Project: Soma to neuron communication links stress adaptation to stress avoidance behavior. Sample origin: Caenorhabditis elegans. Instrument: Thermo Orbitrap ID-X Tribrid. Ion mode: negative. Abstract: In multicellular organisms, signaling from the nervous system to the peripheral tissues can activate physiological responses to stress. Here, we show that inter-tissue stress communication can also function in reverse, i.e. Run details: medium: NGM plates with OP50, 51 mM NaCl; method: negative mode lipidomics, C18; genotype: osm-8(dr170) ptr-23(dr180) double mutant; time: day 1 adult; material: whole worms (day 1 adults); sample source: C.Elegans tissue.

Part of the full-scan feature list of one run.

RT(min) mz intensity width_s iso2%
6.63 401.2905 4.7e4 35 -
6.65 467.3738 6.0e4 61 -
6.65 284.1220 5.4e4 47 -
6.65 357.2643 5.0e4 21 -
6.65 483.3322 4.8e4 70 -
6.65 471.2961 4.6e4 81 -
6.65 573.3276 4.5e4 24 -
6.65 497.3843 4.5e4 20 -
6.68 620.4139 2.9e5 8 -
6.68 774.5288 1.2e5 29 -
6.68 887.5186 1.0e5 17 -
6.68 416.0216 5.2e4 41 -
6.73 441.3581 2.3e5 9 -
6.76 844.5699 1.4e5 9 -
6.76 898.5778 8.0e4 17 -
6.76 910.5802 7.7e4 8 -
6.76 551.2709 4.6e4 55 -
6.76 453.2338 4.5e4 21 -
6.76 258.1426 4.5e4 17 -
6.78 880.5697 1.6e5 9 27
6.78 845.5060 1.5e5 9 -
6.78 878.5539 9.2e4 8 -
6.78 773.5165 8.5e4 30 -
6.78 459.1870 4.9e4 8 -
6.78 557.2961 4.4e4 12 -
6.81 750.5339 3.0e5 8 -
6.81 784.5125 1.9e5 9 -
6.81 300.1532 5.2e4 97 -
6.83 593.2815 7.0e4 15 -
6.86 888.5958 1.9e5 9 -
6.86 794.4969 1.2e5 9 -
6.86 810.5066 8.6e4 6 -
6.86 705.4492 8.2e4 8 -
6.88 755.4649 2.6e5 8 -
6.88 313.0784 1.0e5 9 -
6.88 758.5330 5.8e4 35 -
6.88 754.5020 4.6e4 6 -
6.91 810.5282 3.1e5 15 15
6.91 445.3531 1.2e5 8 -
6.93 938.5748 1.4e5 6 -
6.93 900.5956 9.4e4 9 -
6.96 712.5513 1.4e5 8 -
6.96 836.4997 4.9e4 20 -
6.99 776.5479 2.5e5 8 -
6.99 523.3614 7.9e4 6 -
6.99 700.5514 7.4e4 6 -
6.99 760.5488 7.0e4 9 -
6.99 589.2862 5.7e4 75 -
6.99 301.0928 5.4e4 100 -
6.99 912.5959 5.0e4 8 -
6.99 448.2268 4.6e4 50 -
7.01 775.4549 1.1e5 8 -
7.04 645.2955 2.2e5 17 32
7.04 863.5192 9.5e4 20 -
7.04 409.2957 5.0e4 76 -
7.04 507.2808 4.8e4 72 -
7.04 607.2969 4.7e4 17 -
7.04 479.2495 4.6e4 123 -
7.06 942.5462 3.6e5 18 17
7.06 760.5129 1.9e5 11 -
7.06 846.5281 9.2e4 11 -
7.06 700.4915 6.6e4 6 -
7.06 573.3279 6.0e4 79 -
7.06 545.3328 5.4e4 53 -
7.06 416.2369 4.8e4 11 -
7.06 289.9926 4.7e4 96 -
7.06 435.1868 4.4e4 49 -
7.09 796.5128 2.3e5 8 -
7.09 339.3265 1.4e5 52 -
7.09 1024.5498 6.6e4 20 -
7.09 425.2906 5.7e4 113 -
7.11 517.2290 6.9e4 44 -
7.11 904.5311 6.9e4 9 -
7.11 337.2362 5.9e4 125 -
7.11 254.2207 5.0e4 8 -
7.11 547.2392 4.8e4 29 -
7.14 778.5024 1.2e5 9 -
7.14 379.2829 7.9e4 6 -
7.14 531.2445 6.3e4 186 -
7.16 415.3426 1.2e5 6 -
7.16 756.5176 9.6e4 9 -
7.16 930.5471 8.3e4 8 -
7.16 780.5174 5.6e4 8 -
7.16 561.2553 4.9e4 33 -
7.21 503.2136 1.3e5 29 -
7.21 465.3561 1.0e5 9 -
7.21 477.3066 4.8e4 27 -
7.21 281.1030 4.5e4 88 -
7.24 507.3666 2.6e5 9 -
7.24 423.3841 2.1e5 9 -
7.24 657.5098 1.5e5 8 -
7.24 760.5485 5.8e4 14 -
7.26 693.4498 1.8e5 8 -
7.26 397.3320 1.3e5 9 -
7.26 311.1500 1.1e5 588 -
7.26 302.1690 4.8e4 44 -
7.29 858.5855 1.3e5 8 -
7.29 368.3167 1.1e5 8 -
7.29 886.6162 6.1e4 8 -
7.29 603.3021 5.1e4 64 -
7.29 474.2423 4.7e4 15 -
7.31 968.5621 3.2e5 15 25
7.31 872.5438 1.0e5 11 -
7.31 889.5342 9.8e4 14 -
7.31 786.5070 6.8e4 8 -
7.31 499.3273 5.0e4 82 -
7.34 591.3021 7.0e4 99 -
7.34 782.4966 6.0e4 6 -
7.34 274.1012 5.1e4 123 -
7.34 273.9786 5.0e4 46 -
7.34 1050.5650 5.0e4 12 -
7.37 855.5017 2.7e5 6 -
7.37 888.5948 6.4e4 6 -
7.39 776.5495 2.5e5 8 -
7.39 683.4288 1.3e5 6 -
7.39 801.4705 6.6e4 8 -
7.39 880.5699 6.1e4 8 -
7.42 457.4260 1.4e5 8 -
7.42 756.5173 9.1e4 11 -
7.42 314.0098 7.0e4 100 -
7.44 787.5320 1.6e5 9 -
7.44 963.5199 1.1e5 6 -
7.44 583.4581 7.6e4 6 -
7.47 760.5128 2.3e5 8 -
7.47 892.5308 1.6e5 8 -
7.47 758.5333 1.3e5 9 -
7.47 700.5520 9.1e4 6 -
7.47 748.5123 6.3e4 8 -
7.49 707.4651 5.6e4 26 -
7.52 839.5184 7.3e4 9 -
7.52 880.5314 4.9e4 9 -
7.52 485.3118 4.7e4 6 -
7.52 549.2551 4.5e4 30 -
7.52 551.2708 4.5e4 43 -
7.54 918.5467 1.8e5 11 -
7.54 720.4605 1.6e5 8 -
7.54 453.3582 5.0e4 33 -
7.57 267.1238 1.1e5 413 -
7.57 898.5810 5.6e4 9 -
7.59 757.4806 2.5e5 9 -
7.59 455.3739 1.4e5 11 -
7.59 726.5675 6.6e4 6 -
7.59 561.3279 5.9e4 474 -
7.59 491.2130 5.3e4 129 -
7.59 393.1763 4.9e4 58 -
7.59 267.1601 4.5e4 59 -
7.62 455.2284 7.2e4 465 -
7.62 257.2396 6.3e4 67 -
7.62 471.3325 5.5e4 20 -
7.62 411.2749 5.3e4 20 -
7.62 543.3172 5.0e4 6 -
7.64 645.2953 1.2e5 9 -
7.64 910.5805 9.6e4 9 -
7.64 646.2975 8.3e4 6 -
7.64 409.3320 5.4e4 62 -
7.64 477.3066 5.0e4 17 -
7.64 389.1450 4.6e4 73 -
7.67 285.1707 1.5e5 732 -
7.67 872.5436 1.3e5 8 -
7.67 475.2182 1.0e5 516 -
7.67 425.3270 1.0e5 207 -
7.67 399.1657 7.3e4 259 -
7.67 459.2961 7.1e4 52 -
7.67 573.2915 7.1e4 148 -
7.67 455.3012 5.4e4 65 -
7.67 382.3405 5.3e4 52 -
7.67 389.2542 5.2e4 20 -
7.67 332.1795 5.1e4 35 -
7.67 603.3383 4.9e4 43 -
7.67 270.2519 4.6e4 73 -
7.67 353.3058 4.4e4 35 -
7.69 968.5622 3.6e5 14 20
7.69 559.3486 5.8e4 71 -
7.69 381.3008 4.4e4 8 -
7.72 889.5342 8.4e4 12 -
7.75 764.4862 1.2e5 8 -
7.75 254.2205 4.6e4 32 -
7.77 758.5336 1.2e5 8 -
7.77 780.5176 1.2e5 12 -
7.77 284.1220 4.5e4 62 -
7.80 711.4472 2.7e5 6 -
7.80 790.5021 2.2e5 9 -
7.80 748.5127 9.5e4 9 -
7.82 671.5252 1.3e5 8 -
7.82 912.5751 6.0e4 8 -
7.82 563.2708 4.9e4 189 -
7.85 778.5017 5.5e4 8 -
7.85 894.5463 4.8e4 6 -
7.85 453.2338 4.5e4 20 -
7.87 764.5494 9.5e4 6 -
7.87 762.5070 6.8e4 12 -
7.87 1026.5653 4.7e4 14 -
7.90 944.5617 3.3e5 21 -
7.90 733.4809 1.4e5 8 -
7.90 420.2318 5.2e4 146 -
7.90 513.2702 4.9e4 52 -
7.90 507.2809 4.6e4 52 -
7.92 786.5282 3.8e5 9 -
7.92 708.4602 3.7e5 8 -
7.92 850.5594 2.9e5 11 -
